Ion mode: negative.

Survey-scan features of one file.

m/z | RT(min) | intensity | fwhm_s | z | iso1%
160.929 | 13.09 | 1.3e1 | 14 | - | -
638.694 | 13.09 | 1.1e1 | 18 | - | -
487.273 | 13.09 | 1.0e1 | 7 | - | -
321.748 | 13.09 | 8.9e0 | 11 | - | -
593.153 | 13.09 | 8.5e0 | 19 | - | -
134.894 | 13.09 | 7.1e0 | 9 | - | -
102.931 | 13.11 | 3.1e1 | 69 | - | -
390.791 | 13.11 | 7.1e0 | 11 | - | -
143.892 | 13.13 | 1.5e1 | 16 | - | -
127.923 | 13.13 | 9.1e0 | 4 | - | -
353.190 | 13.13 | 5.1e0 | 10 | - | -
240.857 | 13.15 | 1.9e1 | 13 | - | -
182.931 | 13.15 | 1.1e1 | 21 | - | -
138.888 | 13.15 | 5.1e0 | 9 | - | -
256.826 | 13.16 | 2.3e1 | 9 | - | -
833.498 | 13.16 | 2.2e1 | 10 | - | -
834.474 | 13.16 | 1.6e1 | 6 | - | -
190.886 | 13.16 | 1.6e1 | 10 | - | -
308.763 | 13.16 | 1.0e1 | 9 | - | -
236.809 | 13.16 | 7.7e0 | 14 | - | -
178.940 | 13.16 | 5.1e0 | 17 | - | -
222.853 | 13.16 | 5.0e0 | 11 | - | -
176.885 | 13.18 | 9.2e0 | 11 | - | -
102.934 | 13.20 | 3.3e1 | 9 | - | -
198.889 | 13.20 | 2.2e1 | 16 | - | -
238.861 | 13.20 | 2.0e1 | 13 | - | -
142.885 | 13.20 | 1.9e1 | 7 | - | -
123.965 | 13.20 | 1.1e1 | 28 | - | -
176.849 | 13.21 | 1.8e1 | 35 | - | -
190.881 | 13.21 | 1.7e1 | 15 | - | -
206.865 | 13.23 | 1.4e1 | 9 | - | -
104.927 | 13.26 | 1.4e1 | 6 | - | -
129.924 | 13.26 | 8.4e0 | 6 | - | -
113.922 | 13.28 | 1.0e1 | 20 | - | -
183.009 | 13.28 | 8.1e0 | 8 | - | -
833.487 | 13.30 | 2.4e1 | 6 | - | -
294.804 | 13.30 | 7.1e0 | 10 | - | -
566.673 | 13.30 | 6.4e0 | 7 | - | -
190.850 | 13.30 | 5.4e0 | 6 | - | -
174.858 | 13.32 | 3.4e1 | 43 | - | -
